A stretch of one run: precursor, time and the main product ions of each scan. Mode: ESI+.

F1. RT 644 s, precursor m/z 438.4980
242.283, 12
243.293, 10
270.317, 10
315.159, 12
355.352, 12
367.231, 11
375.326, 11
406.233, 15
435.351, 11
438.504, 1000

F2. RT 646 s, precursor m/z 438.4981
91.066, 17
177.129, 11
214.247, 11
242.282, 37
321.867, 12
371.160, 24
378.738, 13
422.453, 14
436.355, 20
438.503, 1000

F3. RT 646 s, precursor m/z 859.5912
226.950, 286
227.958, 109
252.891, 132
320.871, 113
430.910, 158
438.501, 829
439.509, 282
441.298, 1000
442.297, 453
494.564, 139

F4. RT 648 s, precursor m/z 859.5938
158.964, 189
226.952, 249
329.262, 119
334.819, 121
337.069, 119
404.941, 115
438.506, 593
439.508, 292
441.296, 1000
442.302, 315

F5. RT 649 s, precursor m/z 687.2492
158.961, 869
226.953, 779
499.196, 662
537.208, 938
583.243, 1000
584.252, 587
601.268, 587
602.247, 697
669.241, 697
685.437, 828

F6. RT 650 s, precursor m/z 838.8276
158.964, 248
226.952, 1000
258.908, 110
362.928, 161
441.296, 185
566.890, 185
567.894, 118
702.859, 332
703.878, 128
770.851, 247

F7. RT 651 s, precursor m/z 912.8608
226.950, 332
262.911, 81
362.919, 103
494.565, 1000
495.572, 338
496.579, 86
496.755, 110
550.783, 80
758.787, 93
909.659, 81

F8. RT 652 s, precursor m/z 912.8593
200.955, 101
226.951, 455
242.917, 97
362.924, 115
478.478, 81
494.566, 1000
495.569, 398
496.568, 122
530.510, 84
717.532, 81

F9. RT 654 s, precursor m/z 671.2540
226.955, 203
519.201, 150
537.213, 218
586.259, 118
593.233, 167
594.237, 183
621.226, 155
653.258, 120
655.252, 131
671.264, 1000

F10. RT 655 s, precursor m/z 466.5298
158.965, 1000
184.892, 611
226.954, 550
227.954, 351
242.927, 397
270.325, 366
284.818, 596
314.356, 435
362.932, 740
464.315, 382

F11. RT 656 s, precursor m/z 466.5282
179.181, 449
214.261, 596
226.954, 652
400.819, 562
428.001, 697
430.781, 495
453.663, 539
463.270, 607
464.452, 483
464.521, 1000

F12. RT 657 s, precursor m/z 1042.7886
158.965, 176
226.953, 1000
329.258, 114
362.932, 367
430.910, 186
495.568, 122
634.880, 245
753.794, 131
770.846, 129
906.836, 147

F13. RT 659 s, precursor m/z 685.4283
198.027, 375
226.960, 1000
241.901, 391
247.092, 469
263.125, 453
264.127, 375
291.147, 383
388.861, 383
430.907, 727
498.907, 406

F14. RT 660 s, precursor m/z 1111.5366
226.950, 196
362.926, 50
430.918, 70
653.262, 77
693.245, 1000
694.249, 386
695.244, 408
696.246, 122
697.250, 99
838.843, 79

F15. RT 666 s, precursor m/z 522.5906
184.887, 16
226.948, 17
252.873, 22
270.313, 23
320.861, 30
388.854, 38
456.838, 21
519.807, 13
520.578, 58
522.596, 1000

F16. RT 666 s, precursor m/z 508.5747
97.105, 38
158.962, 54
226.954, 37
371.160, 39
441.293, 105
442.295, 63
453.788, 34
505.525, 34
506.568, 62
508.580, 1000

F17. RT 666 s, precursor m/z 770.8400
158.965, 106
226.951, 1000
227.952, 106
362.928, 165
430.912, 131
498.894, 330
566.887, 145
634.876, 124
705.500, 85
750.180, 81

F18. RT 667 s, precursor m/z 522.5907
184.886, 36
216.925, 47
226.955, 27
252.873, 29
270.316, 79
320.865, 31
388.846, 43
520.434, 27
520.577, 71
522.597, 1000

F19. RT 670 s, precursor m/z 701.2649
158.965, 243
226.952, 572
362.926, 340
430.913, 857
441.184, 116
498.898, 282
566.892, 231
597.258, 125
683.259, 401
701.270, 1000

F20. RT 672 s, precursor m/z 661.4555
158.959, 109
226.951, 195
252.874, 99
349.198, 128
362.926, 106
456.844, 92
457.836, 99
658.427, 91
659.553, 96
661.464, 1000

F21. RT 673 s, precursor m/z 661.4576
184.885, 59
226.958, 70
252.875, 79
349.198, 228
405.218, 62
456.836, 50
457.846, 55
511.566, 57
524.827, 55
661.464, 1000

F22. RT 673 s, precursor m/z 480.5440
140.099, 60
254.286, 60
256.293, 75
258.277, 71
258.902, 80
270.319, 76
441.299, 217
443.296, 64
478.337, 59
480.547, 1000

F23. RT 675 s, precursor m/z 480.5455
195.123, 71
230.245, 70
257.299, 67
316.154, 63
317.810, 91
441.295, 233
442.299, 92
464.512, 65
477.397, 67
480.547, 1000

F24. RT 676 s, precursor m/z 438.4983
184.887, 24
214.250, 34
215.255, 25
216.923, 29
253.874, 25
303.178, 26
371.154, 60
372.190, 25
436.294, 36
438.499, 1000

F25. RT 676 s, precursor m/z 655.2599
496.189, 73
559.268, 128
560.266, 68
567.211, 75
595.241, 427
596.244, 192
597.240, 180
598.244, 76
627.261, 70
655.265, 1000

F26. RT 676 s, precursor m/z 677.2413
146.116, 114
226.950, 143
459.211, 78
518.231, 113
559.261, 105
587.252, 82
619.290, 101
641.259, 167
675.452, 94
677.242, 1000

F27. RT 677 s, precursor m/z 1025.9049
158.963, 241
226.951, 236
336.928, 131
362.923, 241
430.919, 142
481.556, 128
494.561, 1000
495.562, 759
496.565, 126
622.777, 126

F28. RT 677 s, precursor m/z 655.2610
226.953, 44
495.186, 33
521.206, 33
559.268, 73
567.220, 53
591.296, 37
595.243, 215
596.244, 94
597.240, 103
655.266, 1000

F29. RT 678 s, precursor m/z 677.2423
158.966, 89
226.951, 59
451.779, 55
541.223, 61
559.255, 83
560.271, 55
619.283, 94
620.289, 71
675.417, 135
677.249, 1000

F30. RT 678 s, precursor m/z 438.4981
231.135, 23
242.290, 30
253.882, 23
284.305, 35
284.328, 25
315.229, 26
340.354, 23
371.163, 30
372.157, 25
438.500, 1000

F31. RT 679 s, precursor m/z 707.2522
226.952, 117
228.959, 52
509.238, 56
562.293, 55
570.220, 58
605.191, 58
615.178, 62
647.247, 65
665.213, 60
707.261, 1000

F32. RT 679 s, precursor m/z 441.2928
184.892, 148
202.043, 84
315.163, 89
437.862, 93
438.291, 109
438.503, 986
438.816, 106
439.294, 115
439.384, 95
439.507, 1000

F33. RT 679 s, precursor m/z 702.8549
158.964, 300
226.952, 1000
362.925, 163
430.913, 661
498.904, 254
607.259, 156
615.175, 183
647.236, 192
665.219, 144
675.238, 171

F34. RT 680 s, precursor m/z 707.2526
430.910, 20
535.208, 22
570.219, 21
571.185, 28
605.193, 22
607.256, 24
615.170, 47
647.237, 41
665.214, 32
707.261, 1000

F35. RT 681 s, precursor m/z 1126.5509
226.949, 219
430.918, 142
498.900, 174
592.270, 133
639.255, 123
686.276, 108
707.258, 1000
708.265, 484
709.256, 568
710.260, 308

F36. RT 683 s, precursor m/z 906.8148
158.962, 126
226.953, 1000
362.927, 351
364.935, 155
494.570, 302
498.906, 117
566.887, 113
634.878, 296
702.859, 152
770.857, 128

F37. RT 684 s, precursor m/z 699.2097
119.093, 110
158.966, 286
226.954, 1000
362.928, 114
430.915, 583
498.905, 275
561.294, 112
566.891, 268
639.184, 149
699.207, 138

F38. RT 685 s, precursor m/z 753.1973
226.950, 251
484.193, 141
547.235, 156
558.218, 255
649.307, 166
709.376, 461
710.392, 178
711.384, 205
751.206, 822
753.208, 1000

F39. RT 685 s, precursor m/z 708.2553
226.952, 520
535.211, 401
543.158, 388
571.181, 842
586.261, 540
608.196, 448
615.172, 480
616.164, 454
647.242, 553
708.265, 1000

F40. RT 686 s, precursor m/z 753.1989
158.965, 348
226.951, 260
534.216, 187
547.227, 197
563.271, 197
607.256, 213
709.380, 269
711.377, 437
751.204, 637
753.206, 1000

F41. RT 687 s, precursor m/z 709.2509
226.949, 466
243.943, 170
543.167, 181
563.174, 151
575.137, 168
650.301, 134
677.251, 198
707.259, 1000
707.483, 177
709.260, 504

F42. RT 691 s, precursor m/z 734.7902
67.034, 137
158.965, 177
226.952, 1000
294.940, 124
362.930, 296
430.918, 603
494.565, 122
498.895, 134
567.984, 132
698.485, 137

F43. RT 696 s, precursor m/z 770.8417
158.966, 381
226.952, 1000
227.955, 137
362.928, 301
430.912, 359
430.955, 135
479.915, 104
498.900, 553
566.883, 270
634.870, 215

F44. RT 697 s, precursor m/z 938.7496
158.962, 151
226.952, 1000
259.912, 118
362.933, 203
430.910, 253
495.566, 124
498.904, 130
522.602, 137
523.591, 130
906.814, 124

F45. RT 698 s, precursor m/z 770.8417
158.965, 288
226.951, 1000
362.924, 365
430.913, 450
498.899, 420
498.963, 125
566.889, 342
634.880, 125
702.853, 169
770.844, 143

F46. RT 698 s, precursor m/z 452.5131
139.072, 63
202.215, 68
216.924, 78
226.970, 89
228.264, 65
254.279, 71
382.115, 92
449.394, 66
450.467, 65
452.518, 1000

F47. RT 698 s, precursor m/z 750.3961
430.913, 150
494.561, 182
693.345, 125
709.379, 1000
710.387, 745
711.378, 530
712.383, 281
713.394, 139
746.840, 124
747.854, 234

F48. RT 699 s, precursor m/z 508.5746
193.081, 423
254.242, 441
369.898, 441
424.358, 487
436.157, 397
441.297, 1000
464.528, 478
506.323, 460
506.517, 640
506.573, 586

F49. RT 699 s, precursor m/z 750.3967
226.952, 131
243.948, 82
388.854, 83
694.360, 87
709.381, 1000
710.385, 353
711.386, 191
712.383, 168
746.837, 69
747.839, 104

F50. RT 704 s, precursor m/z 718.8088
226.950, 1000
447.903, 471
498.898, 380
519.233, 385
571.191, 625
573.191, 428
584.249, 401
716.306, 412
717.286, 476
718.817, 690

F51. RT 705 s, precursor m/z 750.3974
226.955, 27
693.348, 36
694.352, 35
695.351, 36
709.383, 1000
710.387, 478
711.381, 580
712.385, 268
713.383, 43
746.853, 25

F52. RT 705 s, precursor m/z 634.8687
158.967, 317
159.973, 85
226.954, 1000
362.934, 509
430.916, 715
431.923, 90
464.525, 89
498.907, 81
569.317, 100
631.605, 76

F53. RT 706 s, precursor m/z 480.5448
242.280, 73
256.264, 93
256.309, 81
277.154, 88
441.291, 127
442.299, 110
478.431, 102
478.532, 124
478.562, 70
480.549, 1000

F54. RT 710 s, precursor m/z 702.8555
158.966, 183
226.951, 650
294.935, 145
345.161, 203
362.927, 237
401.225, 112
430.914, 1000
431.921, 118
498.900, 200
566.892, 188

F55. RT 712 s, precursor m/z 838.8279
158.966, 158
226.952, 1000
294.944, 162
362.928, 242
430.915, 352
498.904, 217
566.886, 477
634.883, 298
702.863, 807
703.869, 133

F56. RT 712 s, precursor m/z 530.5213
76.065, 58
158.963, 133
226.951, 573
227.952, 54
386.192, 54
483.379, 64
491.327, 62
526.843, 55
528.546, 90
530.528, 1000

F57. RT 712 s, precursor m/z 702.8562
147.116, 260
158.965, 703
226.952, 798
289.102, 197
305.083, 182
345.160, 450
362.925, 178
401.223, 319
430.913, 1000
566.887, 188

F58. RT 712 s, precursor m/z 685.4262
158.963, 176
218.920, 103
226.950, 164
272.951, 109
285.071, 105
487.936, 103
508.199, 101
520.585, 101
584.214, 109
685.431, 1000

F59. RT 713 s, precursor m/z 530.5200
90.975, 75
133.059, 80
135.101, 78
158.965, 137
216.919, 75
226.953, 1000
362.927, 137
430.919, 126
465.226, 92
528.552, 106

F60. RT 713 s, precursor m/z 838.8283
158.964, 172
226.952, 1000
294.929, 233
362.920, 300
430.911, 274
498.902, 159
566.888, 305
634.881, 151
702.863, 430
770.838, 149

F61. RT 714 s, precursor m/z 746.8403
693.348, 64
709.381, 1000
710.383, 320
711.379, 164

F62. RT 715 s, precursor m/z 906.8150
158.965, 189
226.951, 1000
294.942, 203
362.926, 558
430.912, 228
498.906, 219
566.889, 387
634.875, 409
702.864, 596
770.850, 509

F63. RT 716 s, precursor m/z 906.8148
158.966, 205
226.951, 1000
294.934, 203
362.928, 514
431.919, 110
498.922, 126
634.875, 378
702.863, 191
770.854, 140
838.846, 100

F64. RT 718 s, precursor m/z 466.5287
158.964, 36
185.113, 23
214.260, 25
226.952, 21
229.086, 24
230.900, 23
242.285, 23
463.287, 25
464.515, 24
466.535, 1000

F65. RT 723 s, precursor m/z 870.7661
158.962, 291
226.950, 1000
227.957, 156
362.931, 680
430.913, 827
498.907, 322
524.826, 164
566.887, 381
634.870, 200
647.823, 126

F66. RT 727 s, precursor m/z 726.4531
685.435, 1000
686.438, 515
687.439, 147
688.449, 23
726.459, 20

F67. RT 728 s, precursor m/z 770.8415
108.081, 95
158.964, 555
226.953, 1000
362.925, 205
430.918, 190
498.905, 360
499.917, 131
566.895, 174
634.876, 188
767.608, 85

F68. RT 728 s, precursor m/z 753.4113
158.965, 84
226.952, 223
685.436, 1000
686.439, 718
694.356, 154
709.377, 663
710.381, 426
711.380, 515
712.388, 252
753.422, 167

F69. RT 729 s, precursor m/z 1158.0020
226.951, 185
362.932, 76
494.566, 1000
495.570, 448
496.576, 138
498.902, 131
515.874, 64
685.432, 197
686.465, 71
1158.003, 77

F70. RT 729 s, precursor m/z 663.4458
158.963, 199
226.950, 192
383.141, 237
439.204, 760
440.206, 445
495.266, 1000
496.267, 304
552.336, 224
607.396, 243
663.453, 934

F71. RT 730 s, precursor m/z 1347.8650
226.951, 50
566.890, 41
634.871, 29
663.449, 20
685.435, 1000
686.438, 401
687.440, 85
703.446, 22
726.459, 27
1347.877, 93

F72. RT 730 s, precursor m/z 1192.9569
90.978, 81
158.966, 100
226.952, 284
362.937, 94
430.917, 105
685.438, 1000
686.435, 615
687.436, 142
688.444, 92
1127.762, 97

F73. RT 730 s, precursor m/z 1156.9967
226.951, 94
362.925, 60
430.914, 65
447.916, 62
494.566, 1000
495.570, 236
496.575, 78
498.904, 254
686.440, 57
848.022, 43

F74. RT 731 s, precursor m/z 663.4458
226.951, 312
383.140, 196
430.911, 185
439.203, 285
440.206, 344
495.264, 854
496.265, 230
551.330, 175
607.390, 148
663.453, 1000

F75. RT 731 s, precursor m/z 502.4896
158.964, 106
165.021, 70
226.951, 193
296.937, 71
320.866, 111
362.917, 64
431.240, 59
499.397, 57
500.521, 123
502.495, 1000

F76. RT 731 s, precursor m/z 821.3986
158.964, 105
161.107, 181
163.125, 140
226.952, 137
362.924, 128
430.915, 139
685.433, 1000
686.438, 465
687.433, 267
754.438, 94

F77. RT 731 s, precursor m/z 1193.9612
158.963, 92
226.953, 142
362.931, 143
530.854, 106
685.434, 1000
686.433, 277
687.437, 90
770.847, 89
1062.326, 83
1193.977, 125

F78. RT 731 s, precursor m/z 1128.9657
158.956, 80
200.949, 93
226.951, 217
362.925, 141
466.532, 1000
467.535, 735
468.529, 103
685.455, 87
686.435, 92
1128.982, 104

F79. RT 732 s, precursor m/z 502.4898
158.966, 86
182.900, 82
226.955, 230
298.992, 79
388.849, 78
389.850, 72
431.924, 68
500.521, 115
500.765, 101
502.495, 1000

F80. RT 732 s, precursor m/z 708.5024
226.951, 122
439.203, 251
495.268, 1000
496.273, 160
551.325, 370
607.388, 143
663.452, 294
664.456, 216
687.468, 143
708.511, 255

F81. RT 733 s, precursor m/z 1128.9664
158.967, 50
226.951, 167
294.942, 70
362.923, 83
430.918, 100
462.835, 69
466.532, 1000
467.539, 360
468.544, 182
591.260, 58

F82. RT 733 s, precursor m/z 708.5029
158.960, 173
226.952, 527
430.923, 182
472.901, 150
495.266, 516
663.453, 739
664.452, 284
665.462, 184
706.131, 166
708.510, 1000

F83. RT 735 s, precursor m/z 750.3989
226.979, 150
653.413, 103
685.511, 334
686.511, 158
709.459, 1000
710.466, 515
711.459, 339
712.464, 230
746.935, 133
747.938, 103

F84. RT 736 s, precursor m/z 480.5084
226.977, 423
228.260, 673
229.260, 353
256.293, 1000
362.963, 584
441.347, 987
442.361, 462
477.344, 334
477.426, 391
478.806, 346

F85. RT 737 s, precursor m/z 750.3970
226.976, 130
243.969, 89
685.505, 123
695.409, 82
709.457, 1000
710.462, 637
711.462, 551
712.459, 250
746.929, 121
747.936, 90

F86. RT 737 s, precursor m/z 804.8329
146.024, 110
146.134, 1000
158.983, 234
226.976, 930
362.966, 390
381.237, 119
430.962, 401
498.956, 417
566.961, 115
634.954, 318

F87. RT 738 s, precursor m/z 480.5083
102.097, 34
200.194, 32
228.234, 95
256.262, 114
257.261, 58
340.356, 30
371.154, 39
380.208, 31
447.057, 40
480.515, 1000

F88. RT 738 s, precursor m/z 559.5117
226.949, 69
308.308, 78
354.893, 72
360.160, 77
480.514, 66
488.940, 72
524.248, 80
524.358, 68
526.315, 72
559.517, 1000

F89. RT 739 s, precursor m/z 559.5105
135.004, 79
158.961, 57
226.951, 95
298.921, 55
352.897, 99
362.873, 53
420.876, 75
551.320, 58
556.346, 69
559.517, 1000

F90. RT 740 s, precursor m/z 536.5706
230.928, 505
254.291, 573
256.261, 505
270.311, 524
280.870, 592
284.294, 1000
306.956, 505
493.253, 515
533.834, 689
534.566, 592

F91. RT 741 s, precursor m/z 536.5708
226.950, 111
230.934, 51
254.289, 50
281.294, 49
282.284, 86
284.295, 251
385.320, 46
494.536, 46
534.614, 84
536.576, 1000

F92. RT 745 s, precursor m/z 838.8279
158.964, 82
226.953, 1000
294.941, 83
362.926, 190
430.912, 295
498.904, 119
566.890, 327
634.874, 274
702.864, 310
770.854, 135

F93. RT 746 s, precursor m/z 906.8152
226.952, 1000
294.945, 184
362.931, 258
430.914, 196
498.903, 224
566.890, 218
634.873, 412
702.862, 258
704.854, 113
770.850, 376

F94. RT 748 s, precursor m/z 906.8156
158.967, 95
226.953, 1000
294.937, 133
362.928, 252
498.902, 111
566.889, 155
634.875, 158
702.861, 138
770.852, 134
838.848, 144

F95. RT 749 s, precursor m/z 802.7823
136.116, 122
158.964, 311
226.952, 1000
362.932, 293
430.914, 253
455.953, 175
463.108, 114
498.899, 305
634.876, 133
770.861, 159

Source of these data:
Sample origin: Cyanobacteria
Mass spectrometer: maXis
Study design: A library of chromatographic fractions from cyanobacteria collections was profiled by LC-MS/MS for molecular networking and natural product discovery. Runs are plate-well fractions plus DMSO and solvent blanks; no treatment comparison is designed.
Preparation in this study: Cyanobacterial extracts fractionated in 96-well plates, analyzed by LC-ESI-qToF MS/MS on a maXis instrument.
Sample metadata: method: LC-ESI-qToF MS/MS, maXis
Study: Cyanobacteria
Accession: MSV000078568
